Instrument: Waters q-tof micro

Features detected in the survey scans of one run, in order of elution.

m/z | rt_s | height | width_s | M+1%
814.608 | 349 | 2.8e3 | 3 | -
841.704 | 349 | 2.6e3 | 3 | -
920.641 | 349 | 2.3e3 | 4 | -
746.578 | 349 | 1.3e3 | 4 | -
968.708 | 349 | 1.3e3 | 2 | -
870.686 | 349 | 5.6e3 | 6 | 34
840.630 | 349 | 2.4e3 | 2 | -
906.648 | 349 | 2.2e3 | 1 | -
341.305 | 350 | 4.1e3 | 2 | -
828.590 | 350 | 3.9e3 | 3 | 54
880.610 | 350 | 3.4e3 | 3 | -
848.667 | 350 | 2.7e3 | 2 | -
800.660 | 350 | 2.2e3 | 2 | -
660.499 | 350 | 1.4e3 | 5 | -
840.699 | 350 | 8.6e3 | 4 | -
874.678 | 350 | 4.4e3 | 2 | 53
854.602 | 350 | 3.9e3 | 2 | 63
861.678 | 350 | 2.9e3 | 3 | 79
698.253 | 350 | 2.6e3 | 2 | 71
906.612 | 350 | 2.3e3 | 1 | -
748.629 | 350 | 2.1e3 | 4 | -
905.656 | 350 | 1.9e3 | 1 | -
365.300 | 350 | 1.7e3 | 3 | -
643.527 | 350 | 8.4e3 | 2 | 44
659.501 | 350 | 5.9e3 | 2 | 41
734.565 | 350 | 2.0e3 | 3 | -
640.588 | 350 | 1.7e3 | 1 | -
824.612 | 350 | 1.4e3 | 3 | -
783.607 | 350 | 3.9e3 | 3 | 43
640.578 | 350 | 1.8e3 | 4 | 34
633.486 | 350 | 3.6e3 | 2 | 42
849.669 | 350 | 2.0e3 | 3 | -
720.557 | 350 | 1.6e3 | 2 | -
806.613 | 351 | 2.2e3 | 1 | 31
875.693 | 351 | 2.0e3 | 1 | -
748.610 | 351 | 1.8e3 | 2 | -
896.692 | 351 | 1.5e3 | 2 | -
846.679 | 351 | 2.7e3 | 2 | -
385.273 | 351 | 1.6e3 | 2 | -
879.669 | 351 | 1.5e3 | 1 | -
808.633 | 351 | 1.3e3 | 2 | -
853.672 | 351 | 4.3e3 | 3 | -
876.650 | 351 | 3.7e3 | 2 | -
916.669 | 351 | 2.5e3 | 5 | -
786.601 | 351 | 2.3e3 | 5 | -
945.633 | 351 | 1.3e3 | 2 | 54
806.599 | 351 | 1.3e3 | 3 | -
890.662 | 352 | 5.7e3 | 5 | 56
602.588 | 352 | 4.9e3 | 3 | -
603.581 | 352 | 1.7e3 | 2 | -
658.549 | 352 | 1.5e3 | 1 | -
853.691 | 352 | 2.8e3 | 2 | -
642.581 | 352 | 2.8e3 | 2 | -
902.698 | 352 | 2.5e3 | 2 | -
620.597 | 352 | 1.8e3 | 2 | -
326.380 | 352 | 1.4e3 | 9 | -
828.670 | 352 | 4.1e3 | 2 | 29
872.613 | 352 | 2.9e3 | 2 | -
932.635 | 352 | 1.6e3 | 4 | -
413.311 | 352 | 1.3e3 | 3 | -
872.624 | 352 | 2.0e3 | 4 | -
762.636 | 353 | 7.9e3 | 3 | 44
808.653 | 353 | 2.9e3 | 3 | -
918.702 | 353 | 1.8e3 | 3 | -
917.675 | 353 | 1.6e3 | 3 | -
704.668 | 353 | 8.5e3 | 3 | 51
709.516 | 354 | 1.8e3 | 7 | -
651.530 | 354 | 1.6e3 | 2 | 42
389.305 | 354 | 3.7e3 | 2 | 30
822.597 | 354 | 3.3e3 | 3 | -
659.490 | 354 | 1.6e3 | 2 | -
667.505 | 354 | 2.6e3 | 3 | 55
605.509 | 354 | 2.3e3 | 3 | -
621.486 | 354 | 2.1e3 | 3 | 52
898.668 | 354 | 2.5e3 | 2 | -
722.517 | 354 | 1.8e3 | 3 | -
652.627 | 354 | 1.4e3 | 3 | -
632.535 | 354 | 3.4e3 | 2 | -
576.572 | 354 | 3.3e3 | 3 | -
802.679 | 354 | 1.3e3 | 2 | -
616.565 | 355 | 4.0e3 | 2 | 50
631.532 | 355 | 2.6e3 | 2 | -
892.672 | 355 | 1.7e3 | 1 | 40
594.576 | 355 | 1.6e3 | 2 | 43
831.675 | 355 | 1.5e3 | 2 | -
870.678 | 355 | 1.5e3 | 2 | -
823.594 | 355 | 1.4e3 | 2 | -
808.613 | 355 | 2.6e3 | 1 | -
617.520 | 355 | 1.8e3 | 1 | -
794.602 | 355 | 1.6e3 | 1 | 57
824.618 | 355 | 9.6e3 | 3 | -
665.586 | 355 | 2.1e3 | 1 | 52
746.597 | 355 | 2.0e3 | 5 | -
770.585 | 355 | 1.6e3 | 2 | -
918.716 | 355 | 1.6e3 | 1 | -
642.579 | 355 | 6.5e3 | 2 | 39
602.587 | 355 | 4.7e3 | 3 | 59
804.588 | 355 | 3.3e3 | 3 | 47
620.598 | 355 | 3.1e3 | 2 | 43
744.587 | 355 | 1.9e3 | 3 | 52
826.668 | 355 | 1.9e3 | 2 | -
826.633 | 356 | 6.0e3 | 2 | -
686.522 | 356 | 3.6e3 | 4 | 40
658.550 | 356 | 3.3e3 | 4 | 50
678.649 | 356 | 3.2e3 | 3 | -
664.457 | 356 | 3.1e3 | 3 | -
669.541 | 356 | 1.0e4 | 3 | 39
868.740 | 356 | 4.3e3 | 2 | 70
840.693 | 356 | 2.4e3 | 6 | -
996.734 | 356 | 1.8e3 | 3 | -
664.588 | 356 | 6.6e3 | 3 | -
648.627 | 356 | 5.9e3 | 2 | 45
630.614 | 356 | 3.6e3 | 3 | 50
669.610 | 356 | 2.6e3 | 2 | -
900.657 | 356 | 1.4e3 | 3 | 47
685.519 | 356 | 7.7e3 | 4 | -
827.633 | 356 | 1.9e3 | 2 | -
771.580 | 356 | 1.9e3 | 2 | -
896.700 | 356 | 1.8e3 | 3 | -
647.561 | 356 | 1.7e3 | 1 | -
692.610 | 356 | 1.4e3 | 3 | 52
804.645 | 357 | 2.6e3 | 3 | -
690.602 | 357 | 2.1e3 | 2 | -
607.563 | 357 | 1.7e3 | 2 | -
827.695 | 357 | 6.6e3 | 3 | 52
711.531 | 357 | 2.9e3 | 3 | 40
693.521 | 357 | 2.8e3 | 2 | 50
665.588 | 357 | 2.3e3 | 1 | -
691.600 | 357 | 1.7e3 | 1 | -
770.567 | 357 | 3.8e3 | 2 | -
677.545 | 357 | 3.2e3 | 2 | 53
874.661 | 357 | 2.3e3 | 2 | 65
655.571 | 357 | 2.2e3 | 3 | -
680.585 | 357 | 1.7e3 | 2 | -
695.546 | 357 | 3.6e3 | 3 | -
708.512 | 357 | 3.2e3 | 7 | -
796.582 | 357 | 2.5e3 | 4 | 45
673.514 | 357 | 2.3e3 | 4 | -
655.558 | 357 | 1.9e3 | 6 | -
805.640 | 357 | 1.7e3 | 2 | -
664.457 | 357 | 2.8e3 | 3 | -
679.562 | 357 | 2.0e3 | 1 | -
680.572 | 357 | 1.6e3 | 2 | -
631.525 | 358 | 6.7e3 | 3 | 41
647.501 | 358 | 5.4e3 | 4 | 53
353.301 | 358 | 1.5e3 | 1 | -
831.679 | 358 | 1.5e3 | 2 | -
744.599 | 358 | 1.4e3 | 2 | -
920.709 | 358 | 4.2e3 | 4 | 49
657.543 | 358 | 3.6e3 | 3 | -
626.572 | 358 | 3.0e3 | 4 | -
657.571 | 358 | 2.0e3 | 1 | -
654.549 | 358 | 3.7e3 | 2 | -
670.529 | 358 | 3.2e3 | 2 | -
654.600 | 358 | 2.0e3 | 2 | -
652.585 | 358 | 1.4e3 | 2 | -
389.302 | 359 | 2.0e3 | 2 | -
621.483 | 359 | 1.5e3 | 1 | -
843.716 | 359 | 1.4e3 | 3 | -
653.548 | 359 | 8.6e3 | 3 | -
853.660 | 359 | 8.5e3 | 2 | 42
827.680 | 359 | 5.0e3 | 2 | -
906.679 | 359 | 4.0e3 | 3 | 46
604.598 | 359 | 1.6e3 | 2 | 56
591.534 | 359 | 1.5e3 | 5 | -
822.622 | 359 | 1.0e4 | 3 | 51
830.664 | 359 | 9.9e3 | 4 | 60
631.558 | 359 | 9.7e3 | 1 | 29
669.523 | 359 | 7.4e3 | 3 | -
905.670 | 359 | 4.3e3 | 3 | -
622.612 | 359 | 3.3e3 | 6 | -
809.634 | 359 | 2.4e3 | 3 | -
605.517 | 359 | 1.8e3 | 2 | -
721.538 | 359 | 1.7e3 | 3 | -
613.551 | 359 | 1.5e3 | 2 | 53
869.688 | 359 | 1.5e3 | 1 | 44
826.664 | 360 | 7.7e3 | 2 | -
808.648 | 360 | 6.3e3 | 2 | -
850.668 | 360 | 5.1e3 | 6 | -
842.717 | 360 | 2.6e3 | 4 | -
654.573 | 360 | 2.0e3 | 1 | -
605.509 | 360 | 2.0e3 | 3 | 30
793.665 | 360 | 1.3e3 | 1 | 52
788.605 | 360 | 1.3e3 | 2 | -
646.614 | 360 | 6.8e3 | 2 | 48
849.657 | 360 | 2.0e3 | 2 | -
621.488 | 360 | 1.7e3 | 2 | 36
632.522 | 360 | 1.3e3 | 3 | -
800.639 | 360 | 1.1e4 | 3 | -
628.601 | 360 | 1.0e4 | 3 | 50
801.658 | 360 | 8.0e3 | 2 | -
851.661 | 360 | 4.0e3 | 2 | -
802.680 | 360 | 2.9e3 | 2 | 33
841.704 | 360 | 2.6e3 | 2 | -
704.665 | 360 | 6.5e3 | 2 | 51
836.658 | 360 | 3.2e3 | 1 | -
882.690 | 360 | 2.3e3 | 4 | 55
840.679 | 360 | 1.8e3 | 3 | -
833.241 | 360 | 1.7e3 | 3 | 72
684.569 | 360 | 7.3e3 | 2 | 48
832.239 | 360 | 1.9e3 | 2 | -
880.684 | 360 | 1.4e3 | 2 | 59
787.682 | 360 | 1.4e3 | 3 | -
792.686 | 361 | 1.8e3 | 4 | -
946.723 | 361 | 3.5e3 | 5 | -
786.605 | 361 | 1.5e3 | 4 | 69
693.517 | 361 | 1.5e3 | 2 | -
746.587 | 361 | 1.4e3 | 3 | 36
944.710 | 361 | 5.1e3 | 2 | 60
644.592 | 361 | 2.8e3 | 3 | 50
701.408 | 361 | 1.5e3 | 5 | -
823.659 | 361 | 2.5e3 | 2 | -
972.744 | 361 | 2.1e3 | 4 | 67
709.515 | 361 | 1.5e3 | 6 | -
623.614 | 362 | 1.8e3 | 4 | -
667.502 | 362 | 1.8e3 | 1 | -
691.603 | 362 | 1.6e3 | 3 | -
800.649 | 362 | 8.8e3 | 3 | -
775.651 | 362 | 1.5e3 | 1 | -
811.668 | 362 | 6.3e3 | 3 | 45
695.554 | 362 | 5.1e3 | 3 | 42
711.531 | 362 | 5.1e3 | 3 | 54
849.681 | 362 | 5.0e3 | 3 | -
947.728 | 362 | 1.7e3 | 4 | -
776.655 | 362 | 1.4e3 | 1 | -
774.629 | 362 | 5.7e3 | 3 | -
690.598 | 362 | 2.8e3 | 3 | -
805.658 | 363 | 3.2e3 | 3 | -
920.708 | 363 | 3.9e3 | 4 | -
722.510 | 363 | 1.7e3 | 15 | -
688.617 | 364 | 2.8e3 | 2 | 32
666.646 | 364 | 2.1e3 | 3 | -
615.576 | 364 | 2.1e3 | 3 | -
634.551 | 364 | 1.4e3 | 3 | -
593.597 | 364 | 5.5e3 | 3 | 37
918.690 | 364 | 4.9e3 | 4 | -
651.648 | 364 | 2.4e3 | 3 | 44
686.575 | 364 | 1.5e3 | 2 | 51
596.597 | 364 | 3.8e3 | 2 | 48
669.545 | 364 | 2.5e3 | 1 | -
685.517 | 365 | 3.2e3 | 1 | 39
805.674 | 365 | 2.5e3 | 1 | -
919.693 | 365 | 2.5e3 | 3 | -
875.665 | 365 | 2.4e3 | 2 | 39
849.690 | 365 | 2.3e3 | 2 | -
597.598 | 365 | 1.7e3 | 2 | -
874.667 | 365 | 4.4e3 | 2 | 61
840.629 | 365 | 3.9e3 | 3 | -
891.650 | 365 | 3.4e3 | 1 | -
839.640 | 365 | 3.0e3 | 2 | -
710.384 | 365 | 3.6e3 | 7 | -
894.687 | 365 | 2.8e3 | 1 | 62
634.614 | 365 | 2.3e3 | 2 | 39
672.558 | 365 | 2.0e3 | 1 | -
664.584 | 365 | 1.8e3 | 3 | -
616.601 | 365 | 6.1e3 | 2 | 39
656.594 | 365 | 4.8e3 | 2 | -
848.689 | 365 | 2.5e3 | 1 | -
786.607 | 365 | 1.6e3 | 2 | 55
672.569 | 366 | 3.4e3 | 2 | 54
892.652 | 366 | 2.0e3 | 2 | -
657.582 | 366 | 3.8e3 | 2 | 55
692.667 | 366 | 3.2e3 | 3 | 45
693.664 | 366 | 1.5e3 | 2 | -
685.428 | 366 | 1.4e3 | 3 | -
812.696 | 366 | 1.0e4 | 2 | 75
834.677 | 366 | 7.6e3 | 3 | 50
798.633 | 366 | 5.3e3 | 3 | -
657.590 | 366 | 4.5e3 | 3 | 46
721.506 | 366 | 4.2e3 | 21 | -
814.619 | 366 | 2.3e3 | 1 | 59
866.645 | 366 | 1.3e3 | 2 | -
695.537 | 366 | 3.4e3 | 2 | 45
790.560 | 366 | 3.3e3 | 5 | 44
679.563 | 366 | 3.2e3 | 2 | 38
650.643 | 366 | 2.8e3 | 2 | -
844.658 | 366 | 2.6e3 | 2 | -
826.652 | 366 | 2.6e3 | 2 | -
892.640 | 366 | 1.5e3 | 1 | -
835.669 | 367 | 3.2e3 | 2 | -
799.635 | 367 | 2.5e3 | 3 | -
784.620 | 367 | 2.5e3 | 2 | -
686.576 | 367 | 2.3e3 | 2 | 60
736.540 | 367 | 1.5e3 | 7 | -
707.683 | 367 | 1.4e3 | 3 | -
786.598 | 367 | 1.3e3 | 2 | 43
686.587 | 367 | 2.7e3 | 4 | -
762.600 | 367 | 1.4e3 | 3 | -
669.519 | 367 | 1.4e3 | 1 | -
648.625 | 367 | 7.3e3 | 3 | -
785.639 | 367 | 1.6e3 | 3 | -
890.696 | 368 | 1.4e3 | 2 | -
838.631 | 368 | 1.4e3 | 2 | -
670.611 | 368 | 5.0e3 | 3 | 49
753.411 | 368 | 2.5e3 | 8 | -
706.683 | 368 | 2.5e3 | 2 | -
649.632 | 368 | 3.5e3 | 4 | -
808.619 | 368 | 5.7e3 | 2 | 68
777.413 | 368 | 1.8e3 | 3 | 56
808.631 | 368 | 6.7e3 | 3 | -
824.650 | 368 | 3.1e3 | 2 | -
750.407 | 369 | 8.1e3 | 7 | 51
759.608 | 369 | 4.0e3 | 5 | -
1184.073 | 369 | 3.9e3 | 2 | 78
786.682 | 369 | 4.1e3 | 3 | 56
629.549 | 369 | 2.7e3 | 3 | -
808.674 | 369 | 2.1e3 | 2 | -
804.669 | 369 | 1.6e3 | 3 | -
774.646 | 369 | 1.3e3 | 3 | -
709.381 | 369 | 8.0e3 | 8 | -
626.607 | 369 | 2.0e3 | 4 | 43
809.656 | 369 | 2.4e3 | 3 | -
946.727 | 369 | 4.9e3 | 3 | -
711.381 | 369 | 4.7e3 | 8 | 37
789.621 | 369 | 1.7e3 | 6 | -
1048.765 | 369 | 1.5e3 | 1 | 66
384.359 | 369 | 1.3e3 | 5 | -
656.595 | 370 | 2.9e3 | 2 | -
872.694 | 370 | 1.7e3 | 1 | -
866.697 | 370 | 1.6e3 | 2 | -
758.605 | 370 | 8.9e3 | 4 | -
772.653 | 370 | 1.7e3 | 2 | 63
1158.057 | 370 | 4.6e3 | 2 | 90
788.615 | 370 | 3.0e3 | 4 | -
673.564 | 370 | 1.7e3 | 2 | 23
600.588 | 370 | 1.5e3 | 2 | -
772.664 | 370 | 1.5e3 | 2 | -
593.492 | 370 | 7.8e3 | 2 | 39
338.341 | 370 | 2.6e3 | 26 | 23
1048.787 | 370 | 1.8e3 | 2 | 31
622.614 | 370 | 1.5e3 | 3 | -
774.634 | 370 | 1.5e3 | 2 | -
338.343 | 371 | 3.0e3 | 2 | 20
594.489 | 371 | 2.9e3 | 3 | 36
589.552 | 371 | 1.4e3 | 3 | -
1132.045 | 371 | 7.1e3 | 2 | 71
732.590 | 371 | 3.4e3 | 3 | -
631.565 | 371 | 3.2e3 | 6 | 39
664.457 | 371 | 3.7e3 | 14 | -
673.555 | 371 | 1.8e3 | 2 | -
367.321 | 371 | 7.9e3 | 3 | 26
606.553 | 371 | 4.9e3 | 5 | -
922.718 | 371 | 3.1e3 | 3 | 26
687.532 | 371 | 7.6e3 | 4 | -
668.617 | 371 | 6.0e3 | 4 | -
829.701 | 371 | 4.7e3 | 2 | -
623.559 | 371 | 4.1e3 | 2 | -
1200.075 | 371 | 3.7e3 | 3 | -
708.511 | 371 | 3.1e3 | 14 | 46
877.652 | 371 | 2.2e3 | 2 | 69
649.574 | 371 | 1.8e3 | 2 | 34
666.603 | 372 | 9.0e3 | 4 | 53
876.652 | 372 | 4.8e3 | 2 | 47
623.564 | 372 | 4.2e3 | 5 | -
799.679 | 372 | 3.1e3 | 1 | -
847.685 | 372 | 2.7e3 | 1 | -
689.531 | 372 | 1.4e3 | 3 | 34
866.663 | 372 | 9.3e3 | 4 | 63
830.711 | 372 | 4.8e3 | 3 | 38
786.625 | 372 | 1.7e3 | 2 | -
733.585 | 372 | 1.3e3 | 3 | -
642.593 | 372 | 4.4e3 | 2 | -
688.535 | 372 | 3.8e3 | 4 | 55
852.684 | 372 | 3.1e3 | 4 | -
664.523 | 372 | 1.6e3 | 4 | -
908.631 | 372 | 1.4e3 | 2 | -
658.607 | 372 | 1.4e3 | 4 | -
760.603 | 372 | 4.0e3 | 2 | 65
1174.061 | 372 | 2.2e3 | 3 | 51
654.616 | 372 | 2.1e3 | 3 | 51
960.664 | 372 | 2.0e3 | 3 | 53
836.631 | 372 | 1.6e3 | 2 | -
867.698 | 372 | 1.5e3 | 3 | -
690.687 | 372 | 1.4e3 | 2 | 58
780.670 | 372 | 3.7e3 | 3 | 52
800.679 | 372 | 1.5e3 | 2 | -
339.290 | 373 | 9.7e3 | 5 | 27
798.683 | 373 | 8.6e3 | 3 | -
632.634 | 373 | 4.5e3 | 2 | -
670.615 | 373 | 2.0e3 | 4 | -
597.546 | 373 | 3.5e3 | 2 | 36
918.695 | 373 | 3.5e3 | 3 | 53
607.562 | 373 | 2.0e3 | 7 | -
784.618 | 374 | 2.3e3 | 8 | -
772.275 | 374 | 2.5e3 | 3 | 67
916.682 | 374 | 1.5e3 | 3 | -
1074.793 | 374 | 3.0e3 | 2 | 60
877.722 | 374 | 7.3e3 | 4 | -
879.688 | 374 | 2.4e3 | 2 | -
996.734 | 374 | 1.5e3 | 2 | 56
863.702 | 375 | 6.3e3 | 2 | 60
1044.606 | 375 | 1.4e3 | 3 | -
859.625 | 375 | 2.7e3 | 3 | -
842.149 | 375 | 2.1e3 | 3 | -
843.657 | 375 | 4.9e3 | 3 | -
878.733 | 375 | 1.9e3 | 1 | -
803.701 | 375 | 6.0e3 | 2 | 53
843.729 | 375 | 5.7e3 | 2 | -
974.754 | 375 | 5.4e3 | 2 | 57
859.635 | 375 | 2.6e3 | 2 | -
